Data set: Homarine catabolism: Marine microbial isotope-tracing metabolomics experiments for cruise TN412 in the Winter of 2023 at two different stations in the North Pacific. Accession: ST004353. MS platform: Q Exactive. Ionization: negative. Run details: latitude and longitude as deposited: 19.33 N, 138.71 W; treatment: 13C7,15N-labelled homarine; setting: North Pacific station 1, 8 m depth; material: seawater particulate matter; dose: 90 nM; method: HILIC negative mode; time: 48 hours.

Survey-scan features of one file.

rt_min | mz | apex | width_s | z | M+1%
8.92 | 148.025 | 4.9e4 | 35 | - | -
8.92 | 114.935 | 4.0e4 | 20 | - | -
8.92 | 167.053 | 3.6e4 | 14 | - | -
8.93 | 222.915 | 2.4e4 | 12 | - | -
8.95 | 83.024 | 1.5e5 | 4 | - | -
8.95 | 109.040 | 1.4e5 | 5 | - | -
8.95 | 143.107 | 1.1e5 | 30 | - | -
8.95 | 61.017 | 9.7e4 | 22 | - | -
8.95 | 91.029 | 8.3e4 | 18 | - | -
8.95 | 98.024 | 7.5e4 | 51 | - | -
8.95 | 86.024 | 5.4e4 | 12 | - | -
8.95 | 96.984 | 3.4e4 | 25 | - | -
8.97 | 141.000 | 1.0e5 | 5 | - | -
9.00 | 72.992 | 2.8e4 | 12 | - | -
9.01 | 112.985 | 2.6e4 | 11 | - | -
9.03 | 95.979 | 1.6e5 | 115 | - | -
9.04 | 133.015 | 4.6e4 | 8 | - | -
9.04 | 145.970 | 4.3e4 | 17 | - | -
9.04 | 423.946 | 3.8e4 | 6 | - | -
9.04 | 117.018 | 2.8e4 | 5 | - | -
9.06 | 172.023 | 1.2e5 | 10 | - | -
9.06 | 277.989 | 5.7e4 | 10 | - | -
9.06 | 204.913 | 4.0e4 | 17 | - | -
9.07 | 87.008 | 3.6e4 | 5 | - | -
9.09 | 317.981 | 5.0e4 | 10 | - | -
9.10 | 102.055 | 1.1e5 | 184 | - | -
9.10 | 103.998 | 7.3e4 | 84 | - | -
9.10 | 108.995 | 6.5e4 | 9 | - | -
9.10 | 106.980 | 4.2e4 | 9 | - | -
9.12 | 206.046 | 9.7e4 | 118 | - | -
9.13 | 377.983 | 1.4e5 | 84 | - | -
9.13 | 127.947 | 3.1e4 | 12 | - | -
9.15 | 168.049 | 1.1e5 | 186 | - | -
9.15 | 61.027 | 8.7e4 | 21 | - | -
9.15 | 61.005 | 4.6e4 | 6 | - | -
9.15 | 174.954 | 4.6e4 | 10 | - | -
9.16 | 96.976 | 1.1e5 | 89 | - | -
9.16 | 129.055 | 4.0e4 | 8 | - | -
9.18 | 199.170 | 4.7e4 | 30 | - | -
9.18 | 226.929 | 3.0e4 | 6 | - | -
9.19 | 79.956 | 4.3e4 | 14 | - | -
9.21 | 417.976 | 9.4e4 | 54 | - | -
9.21 | 137.035 | 5.2e4 | 10 | - | -
9.21 | 86.024 | 3.4e4 | 8 | - | -
9.21 | 473.283 | 3.4e4 | 17 | - | -
9.22 | 61.115 | 1.9e5 | 26 | - | -
9.22 | 275.075 | 3.6e4 | 6 | - | -
9.24 | 170.996 | 1.2e5 | 67 | - | -
9.25 | 222.915 | 4.5e4 | 21 | - | -
9.27 | 80.011 | 1.2e5 | 58 | - | -
9.27 | 272.019 | 1.1e5 | 75 | - | -
9.27 | 77.968 | 3.2e4 | 5 | - | -
9.29 | 253.093 | 1.5e5 | 13 | - | -
9.29 | 483.948 | 6.6e4 | 19 | - | -
9.29 | 151.039 | 3.3e4 | 6 | - | -
9.30 | 173.957 | 4.3e4 | 26 | - | -
9.32 | 347.886 | 4.7e4 | 14 | - | -
9.32 | 194.939 | 3.1e4 | 6 | - | -
9.32 | 293.176 | 2.9e4 | 6 | - | -
9.32 | 134.972 | 2.7e4 | 7 | - | -
9.33 | 204.913 | 4.3e4 | 14 | - | -
9.33 | 262.908 | 3.4e4 | 7 | - | -
9.35 | 154.947 | 1.5e5 | 41 | - | -
9.35 | 589.912 | 4.4e4 | 20 | - | -
9.36 | 61.027 | 6.3e4 | 9 | - | -
9.36 | 107.035 | 5.2e4 | 5 | - | -
9.36 | 283.629 | 4.8e4 | 17 | - | -
9.38 | 208.110 | 7.6e4 | 15 | - | -
9.38 | 93.017 | 2.7e4 | 5 | - | -
9.39 | 109.040 | 4.7e4 | 7 | - | -
9.41 | 61.017 | 1.3e5 | 8 | - | -
9.41 | 151.025 | 1.3e5 | 12 | - | -
9.42 | 115.039 | 5.3e4 | 17 | - | -
9.42 | 226.926 | 4.4e4 | 14 | - | -
9.44 | 163.896 | 1.7e5 | 7 | - | -
9.44 | 290.848 | 6.9e4 | 6 | - | -
9.44 | 162.900 | 6.1e4 | 6 | - | -
9.44 | 86.024 | 2.8e4 | 5 | - | -
9.45 | 165.894 | 1.6e5 | 6 | - | -
9.45 | 226.873 | 7.7e4 | 7 | - | -
9.45 | 292.846 | 7.0e4 | 6 | - | -
9.45 | 330.840 | 6.5e4 | 5 | - | -
9.45 | 169.849 | 6.0e4 | 9 | - | -
9.47 | 224.875 | 1.3e5 | 6 | - | -
9.47 | 328.782 | 6.1e4 | 4 | - | -
9.47 | 269.961 | 4.8e4 | 5 | - | -
9.50 | 304.680 | 4.0e4 | 5 | - | -
9.52 | 222.817 | 9.4e4 | 7 | - | -
9.52 | 358.874 | 8.6e4 | 7 | - | -
9.53 | 492.546 | 1.1e5 | 24 | - | -
9.53 | 356.876 | 8.6e4 | 11 | - | -
9.55 | 288.729 | 1.0e5 | 20 | - | -
9.55 | 224.815 | 4.6e4 | 5 | - | -
9.56 | 61.027 | 8.6e4 | 15 | - | -
9.56 | 61.005 | 6.2e4 | 8 | - | -
9.56 | 390.821 | 5.5e4 | 9 | - | -
9.58 | 388.639 | 2.2e5 | 25 | - | -
9.58 | 61.998 | 1.4e5 | 74 | - | -
9.58 | 390.637 | 1.2e5 | 23 | - | -
9.58 | 212.131 | 7.5e4 | 19 | - | -
9.58 | 488.550 | 6.5e4 | 7 | - | -
9.58 | 294.690 | 5.4e4 | 7 | - | -
9.59 | 220.894 | 9.7e4 | 15 | - | -
9.59 | 78.930 | 6.7e4 | 19 | - | -
9.59 | 253.883 | 5.1e4 | 10 | - | -
9.61 | 386.641 | 1.4e5 | 24 | - | -
9.61 | 290.007 | 1.0e5 | 23 | - | -
9.61 | 211.277 | 6.2e4 | 25 | - | -
9.61 | 157.012 | 5.8e4 | 10 | - | -
9.61 | 212.877 | 5.7e4 | 67 | - | -
9.62 | 262.739 | 1.8e5 | 19 | - | -
9.62 | 374.869 | 9.8e4 | 12 | - | -
9.64 | 376.867 | 1.3e5 | 14 | - | -
9.64 | 300.684 | 7.0e4 | 9 | - | -
9.65 | 175.871 | 1.1e5 | 12 | - | -
9.67 | 177.869 | 2.0e5 | 14 | - | -
9.67 | 179.867 | 1.1e5 | 16 | - | -
9.67 | 375.771 | 8.4e4 | 6 | - | -
9.67 | 101.023 | 6.6e4 | 30 | - | -
9.67 | 146.024 | 5.8e4 | 39 | - | -
9.68 | 93.033 | 2.0e5 | 151 | - | -
9.68 | 141.001 | 1.4e5 | 67 | - | -
9.68 | 178.843 | 1.2e5 | 23 | - | -
9.68 | 61.027 | 1.1e5 | 31 | - | -
9.68 | 378.729 | 1.0e5 | 13 | - | -
9.68 | 266.734 | 9.4e4 | 15 | - | -
9.68 | 392.820 | 8.9e4 | 23 | - | -
9.68 | 61.004 | 8.5e4 | 10 | - | -
9.70 | 80.902 | 9.3e4 | 19 | - | -
9.72 | 267.920 | 1.3e5 | 15 | - | -
9.72 | 143.920 | 6.3e4 | 11 | - | -
9.73 | 263.924 | 1.3e5 | 11 | - | -
9.73 | 282.735 | 1.2e5 | 22 | - | -
9.73 | 376.730 | 7.1e4 | 8 | - | -
9.73 | 284.268 | 6.9e4 | 16 | - | -
9.73 | 380.726 | 5.1e4 | 14 | - | -
9.75 | 296.688 | 1.4e5 | 23 | - | -
9.75 | 292.005 | 1.1e5 | 22 | - | -
9.75 | 205.900 | 1.1e5 | 19 | - | -
9.76 | 169.849 | 6.4e4 | 19 | - | -
9.76 | 137.940 | 6.0e4 | 29 | - | -
9.76 | 148.025 | 5.1e4 | 11 | - | -
9.78 | 264.737 | 1.6e5 | 19 | - | -
9.78 | 298.686 | 1.5e5 | 23 | - | -
9.78 | 61.004 | 7.6e4 | 24 | - | -
9.78 | 212.132 | 6.1e4 | 53 | - | -
9.79 | 214.082 | 2.0e5 | 7 | - | -
9.79 | 226.924 | 5.2e4 | 7 | - | -
9.81 | 91.021 | 1.8e5 | 278 | - | -
9.81 | 84.008 | 6.4e4 | 16 | - | -
9.82 | 300.683 | 6.6e4 | 9 | - | -
9.82 | 304.681 | 5.2e4 | 7 | - | -
9.82 | 220.819 | 4.7e4 | 7 | - | -
9.84 | 218.896 | 1.5e5 | 24 | - | -
9.84 | 393.913 | 6.5e4 | 7 | - | -
9.86 | 490.548 | 1.0e5 | 24 | - | -
9.86 | 216.898 | 9.2e4 | 25 | - | -
9.86 | 222.817 | 7.9e4 | 13 | - | -
9.86 | 358.874 | 7.2e4 | 5 | - | -
9.86 | 332.860 | 6.6e4 | 8 | - | -
9.89 | 288.789 | 9.5e4 | 10 | - | -
9.89 | 61.036 | 8.9e4 | 15 | - | -
9.89 | 224.815 | 6.5e4 | 6 | - | -
9.89 | 114.935 | 5.5e4 | 11 | - | -
9.89 | 328.782 | 5.1e4 | 11 | - | -
9.90 | 94.992 | 1.2e5 | 78 | - | -
9.90 | 224.875 | 1.1e5 | 14 | - | -
9.90 | 63.999 | 9.5e4 | 42 | - | -
9.90 | 226.923 | 3.8e4 | 7 | - | -
9.92 | 118.910 | 1.4e5 | 20 | - | -
9.92 | 394.754 | 6.0e4 | 6 | - | -
9.92 | 286.792 | 5.9e4 | 6 | - | -
9.92 | 269.961 | 4.3e4 | 17 | - | -
9.93 | 120.908 | 1.0e5 | 31 | - | -
9.93 | 292.846 | 8.7e4 | 15 | - | -
9.93 | 267.963 | 4.6e4 | 7 | - | -
9.93 | 290.788 | 4.5e4 | 6 | - | -
9.95 | 164.898 | 5.8e4 | 20 | - | -
9.95 | 186.881 | 5.7e4 | 12 | - | -
9.95 | 330.840 | 5.1e4 | 14 | - | -
9.96 | 165.894 | 1.7e5 | 16 | - | -
9.96 | 106.040 | 1.4e5 | 6 | - | -
9.96 | 171.066 | 6.7e4 | 11 | - | -
9.96 | 332.838 | 5.0e4 | 13 | - | -
9.96 | 212.877 | 4.4e4 | 10 | - | -
9.96 | 375.925 | 3.9e4 | 7 | - | -
9.98 | 163.896 | 1.5e5 | 18 | - | -
9.98 | 226.873 | 1.1e5 | 14 | - | -
9.98 | 312.012 | 1.0e5 | 15 | - | -
9.98 | 61.017 | 1.0e5 | 8 | - | -
10.00 | 290.848 | 9.2e4 | 15 | - | -
10.00 | 162.901 | 5.7e4 | 19 | - | -
10.00 | 148.025 | 4.4e4 | 17 | - | -
10.00 | 284.268 | 4.3e4 | 7 | - | -
10.00 | 204.913 | 4.3e4 | 10 | - | -
10.00 | 148.112 | 4.0e4 | 13 | - | -
10.00 | 127.076 | 3.3e4 | 7 | - | -
10.01 | 166.957 | 8.1e4 | 18 | - | -
10.01 | 272.019 | 7.8e4 | 14 | - | -
10.01 | 206.046 | 7.5e4 | 19 | - | -
10.03 | 179.034 | 4.4e4 | 10 | - | -
10.04 | 400.868 | 9.1e4 | 13 | - | -
10.04 | 222.915 | 4.3e4 | 12 | - | -
10.06 | 337.906 | 7.6e4 | 22 | - | -
10.06 | 377.983 | 7.5e4 | 14 | - | -
10.07 | 199.170 | 4.4e4 | 24 | - | -
10.07 | 95.975 | 3.9e4 | 11 | - | -
10.07 | 116.928 | 3.6e4 | 18 | - | -
10.07 | 417.976 | 2.8e4 | 5 | - | -
10.09 | 172.957 | 1.7e5 | 12 | - | -
10.09 | 334.896 | 1.3e5 | 13 | - | -
10.09 | 262.123 | 5.6e4 | 5 | - | -
10.10 | 154.947 | 6.8e4 | 16 | - | -
10.10 | 144.975 | 6.2e4 | 18 | - | -
10.10 | 268.925 | 4.2e4 | 10 | - | -
10.12 | 294.904 | 1.8e5 | 15 | - | -
10.12 | 333.019 | 5.9e4 | 11 | - | -
10.12 | 216.970 | 3.7e4 | 5 | - | -
10.14 | 253.093 | 1.8e5 | 11 | - | -
10.14 | 258.983 | 4.9e4 | 14 | - | -
10.14 | 171.138 | 3.7e4 | 12 | - | -
10.17 | 239.140 | 3.4e4 | 6 | - | -
10.18 | 90.970 | 1.1e5 | 48 | - | -
10.18 | 212.017 | 5.9e4 | 31 | - | -
10.18 | 212.877 | 5.8e4 | 17 | - | -
10.18 | 283.629 | 5.3e4 | 31 | - | -
10.18 | 335.017 | 5.2e4 | 11 | - | -
10.18 | 157.011 | 4.5e4 | 10 | - | -
10.18 | 235.121 | 4.5e4 | 15 | - | -
10.18 | 182.923 | 4.2e4 | 5 | - | -
10.20 | 210.059 | 1.3e5 | 27 | - | -
10.20 | 141.000 | 1.2e5 | 25 | - | -
10.20 | 61.027 | 6.8e4 | 6 | - | -
10.20 | 71.013 | 6.1e4 | 29 | - | -
10.20 | 211.277 | 5.6e4 | 22 | - | -
10.20 | 146.965 | 4.3e4 | 17 | - | -
10.20 | 148.112 | 4.2e4 | 30 | - | -
10.20 | 140.933 | 4.2e4 | 8 | - | -
10.21 | 180.926 | 1.0e5 | 7 | - | -
10.21 | 246.898 | 1.0e5 | 5 | - | -
10.21 | 286.891 | 6.1e4 | 7 | - | -
10.21 | 96.008 | 3.6e4 | 6 | - | -
10.23 | 83.024 | 1.7e5 | 5 | - | -
10.23 | 109.040 | 1.6e5 | 4 | - | -
10.23 | 107.035 | 1.4e5 | 6 | - | -
10.23 | 91.029 | 9.7e4 | 7 | - | -
10.23 | 65.013 | 6.6e4 | 8 | - | -
10.23 | 135.970 | 5.0e4 | 23 | - | -
10.23 | 86.024 | 4.4e4 | 8 | - | -
10.23 | 79.956 | 3.6e4 | 7 | - | -
10.24 | 61.036 | 8.8e4 | 10 | - | -
10.24 | 61.017 | 7.9e4 | 6 | - | -
10.24 | 260.981 | 6.6e4 | 17 | - | -
10.24 | 200.889 | 5.0e4 | 4 | - | -
10.24 | 226.923 | 4.1e4 | 27 | - | -
10.24 | 113.060 | 2.8e4 | 5 | - | -
10.26 | 198.892 | 7.9e4 | 6 | - | -
10.26 | 224.013 | 7.6e4 | 6 | - | -
10.26 | 61.004 | 7.5e4 | 9 | - | -
10.26 | 98.024 | 6.2e4 | 57 | - | -
10.26 | 238.885 | 4.8e4 | 6 | - | -
10.26 | 135.035 | 3.1e4 | 5 | - | -
10.26 | 96.984 | 2.8e4 | 17 | - | -
10.27 | 214.080 | 1.9e5 | 45 | - | -
10.27 | 180.066 | 3.6e4 | 12 | - | -
10.29 | 61.027 | 8.1e4 | 14 | - | -
10.30 | 187.097 | 2.2e5 | 8 | - | -
10.30 | 215.033 | 1.4e5 | 11 | - | -
10.30 | 182.929 | 3.5e4 | 10 | - | -
10.32 | 165.019 | 7.8e4 | 37 | - | -
10.32 | 134.864 | 6.4e4 | 5 | - | -
10.32 | 148.025 | 6.1e4 | 6 | - | -
10.32 | 324.009 | 4.8e4 | 5 | - | -
10.32 | 326.007 | 4.8e4 | 5 | - | -
10.33 | 121.028 | 1.1e5 | 66 | - | -
10.33 | 162.838 | 4.9e4 | 12 | - | -
10.33 | 284.268 | 4.5e4 | 18 | - | -
10.33 | 150.055 | 4.2e4 | 7 | - | -
10.33 | 314.748 | 4.0e4 | 8 | - | -
10.35 | 134.894 | 1.3e5 | 27 | - | -
10.35 | 326.760 | 7.5e4 | 19 | - | -
10.35 | 217.030 | 5.6e4 | 10 | - | -
10.35 | 293.176 | 5.2e4 | 18 | - | -
10.35 | 196.833 | 4.1e4 | 13 | - | -
10.35 | 310.036 | 3.1e4 | 8 | - | -
10.36 | 119.946 | 1.3e5 | 16 | - | -
10.36 | 197.807 | 4.6e4 | 12 | - | -
10.36 | 172.948 | 4.0e4 | 9 | - | -
10.36 | 238.127 | 3.9e4 | 8 | - | -
10.36 | 228.070 | 3.8e4 | 28 | - | -
10.36 | 329.923 | 3.7e4 | 18 | - | -
10.38 | 210.931 | 2.0e5 | 15 | - | -
10.38 | 214.081 | 1.8e5 | 22 | - | -
10.38 | 162.842 | 7.2e4 | 13 | - | -
10.38 | 61.036 | 6.8e4 | 14 | - | -
10.38 | 212.960 | 6.7e4 | 12 | - | -
10.38 | 61.004 | 6.2e4 | 13 | - | -
10.38 | 171.138 | 5.8e4 | 12 | - | -
10.38 | 161.045 | 5.3e4 | 14 | - | -
10.38 | 76.958 | 4.4e4 | 36 | - | -
10.38 | 214.957 | 3.4e4 | 9 | - | -
10.38 | 126.903 | 3.2e4 | 5 | - | -
10.38 | 140.071 | 2.8e4 | 15 | - | -
10.39 | 270.798 | 1.6e5 | 19 | - | -
10.39 | 132.867 | 9.9e4 | 45 | - | -
10.39 | 121.943 | 6.8e4 | 10 | - | -
10.39 | 160.841 | 5.1e4 | 19 | - | -
10.39 | 306.013 | 5.1e4 | 23 | - | -
10.39 | 86.024 | 4.9e4 | 6 | - | -
10.39 | 312.752 | 4.2e4 | 13 | - | -
10.39 | 419.933 | 3.8e4 | 19 | - | -
10.39 | 170.832 | 2.6e4 | 12 | - | -
10.39 | 124.034 | 2.4e4 | 15 | - | -
10.41 | 266.804 | 1.3e5 | 17 | - | -
10.41 | 196.065 | 1.2e5 | 48 | - | -
10.41 | 312.909 | 1.1e5 | 12 | - | -
10.41 | 155.910 | 1.0e5 | 14 | - | -
10.41 | 179.034 | 1.0e5 | 7 | - | -
10.41 | 74.961 | 1.0e5 | 41 | - | -
10.41 | 130.956 | 7.7e4 | 13 | - | -
10.41 | 242.103 | 6.2e4 | 19 | - | -
10.41 | 164.839 | 5.9e4 | 21 | - | -
10.41 | 135.044 | 5.0e4 | 7 | - | -
10.41 | 79.956 | 3.8e4 | 13 | - | -
10.41 | 114.895 | 3.0e4 | 9 | - | -
10.42 | 328.169 | 8.4e4 | 14 | - | -
10.42 | 209.934 | 5.6e4 | 12 | - | -
10.42 | 288.909 | 5.2e4 | 15 | - | -
10.42 | 421.931 | 4.1e4 | 23 | - | -
10.42 | 174.946 | 2.8e4 | 12 | - | -
10.42 | 116.892 | 2.6e4 | 9 | - | -
10.44 | 106.040 | 2.0e5 | 6 | - | -
10.44 | 152.883 | 2.0e5 | 23 | - | -
10.44 | 140.872 | 1.8e5 | 16 | - | -
10.44 | 286.912 | 9.2e4 | 16 | - | -
10.44 | 157.907 | 9.2e4 | 11 | - | -
10.44 | 304.016 | 7.1e4 | 19 | - | -
10.44 | 232.924 | 6.1e4 | 17 | - | -
10.44 | 258.921 | 6.0e4 | 15 | - | -
10.44 | 331.919 | 5.7e4 | 7 | - | -
10.44 | 179.055 | 3.7e4 | 6 | - | -
10.44 | 247.061 | 3.3e4 | 41 | - | -
10.44 | 386.716 | 3.1e4 | 5 | - | -
10.46 | 268.801 | 2.1e5 | 18 | - | -
10.46 | 169.098 | 1.6e5 | 20 | - | -
10.46 | 330.919 | 1.5e5 | 13 | - | -
10.46 | 210.842 | 1.3e5 | 16 | - | -
10.46 | 170.996 | 9.8e4 | 16 | - | -
10.46 | 154.993 | 8.8e4 | 8 | - | -
10.46 | 275.078 | 8.6e4 | 14 | - | -
10.46 | 128.998 | 8.4e4 | 15 | - | -
10.46 | 328.757 | 7.6e4 | 14 | - | -
10.46 | 332.916 | 7.1e4 | 12 | - | -
10.46 | 105.018 | 4.9e4 | 8 | - | -
10.46 | 223.029 | 3.8e4 | 15 | - | -
10.47 | 361.975 | 5.9e4 | 24 | - | -
10.47 | 161.077 | 5.7e4 | 10 | - | -
10.47 | 156.990 | 4.3e4 | 6 | - | -
10.47 | 423.928 | 3.6e4 | 10 | - | -
10.49 | 212.839 | 7.4e4 | 15 | - | -
10.49 | 154.880 | 7.3e4 | 21 | - | -
10.49 | 130.995 | 5.0e4 | 14 | - | -
10.49 | 167.091 | 3.8e4 | 7 | - | -
10.49 | 138.032 | 3.5e4 | 18 | - | -
10.50 | 272.795 | 5.4e4 | 19 | - | -
10.50 | 188.092 | 4.8e4 | 17 | - | -
10.50 | 136.891 | 4.7e4 | 29 | - | -
10.50 | 314.906 | 4.2e4 | 20 | - | -
10.52 | 143.045 | 1.0e5 | 10 | - | -
10.52 | 208.845 | 7.7e4 | 20 | - | -
10.52 | 149.045 | 7.5e4 | 13 | - | -
10.52 | 81.045 | 5.7e4 | 9 | - | -
10.52 | 127.050 | 4.8e4 | 10 | - | -
10.52 | 135.970 | 2.6e4 | 7 | - | -
10.53 | 150.886 | 1.9e5 | 22 | - | -
10.53 | 144.869 | 1.6e5 | 20 | - | -
10.53 | 132.885 | 1.1e5 | 27 | - | -
10.53 | 95.975 | 8.8e4 | 21 | - | -
10.53 | 363.972 | 5.7e4 | 19 | - | -
10.53 | 110.898 | 3.0e4 | 13 | - | -
10.55 | 146.866 | 1.5e5 | 27 | - | -
10.55 | 348.888 | 1.4e5 | 33 | - | -
10.55 | 78.958 | 3.6e4 | 12 | - | -
10.56 | 141.000 | 6.3e4 | 22 | - | -
10.56 | 96.959 | 3.9e4 | 28 | - | -
10.58 | 155.011 | 1.9e5 | 9 | - | -
10.58 | 146.024 | 5.3e4 | 13 | - | -
10.58 | 61.027 | 4.4e4 | 23 | - | -
10.58 | 204.825 | 3.3e4 | 11 | - | -
10.58 | 132.056 | 3.1e4 | 6 | - | -
10.58 | 270.112 | 2.3e4 | 7 | - | -
10.61 | 198.934 | 2.1e4 | 6 | - | -
10.61 | 143.070 | 2.1e4 | 15 | - | -
10.64 | 349.888 | 2.7e4 | 6 | - | -
10.67 | 347.891 | 5.4e4 | 31 | - | -
10.67 | 61.017 | 4.8e4 | 23 | - | -
10.67 | 148.863 | 4.8e4 | 27 | - | -
10.67 | 171.138 | 3.0e4 | 12 | - | -
10.67 | 161.045 | 1.9e4 | 17 | - | -
10.69 | 134.894 | 7.9e4 | 11 | - | -
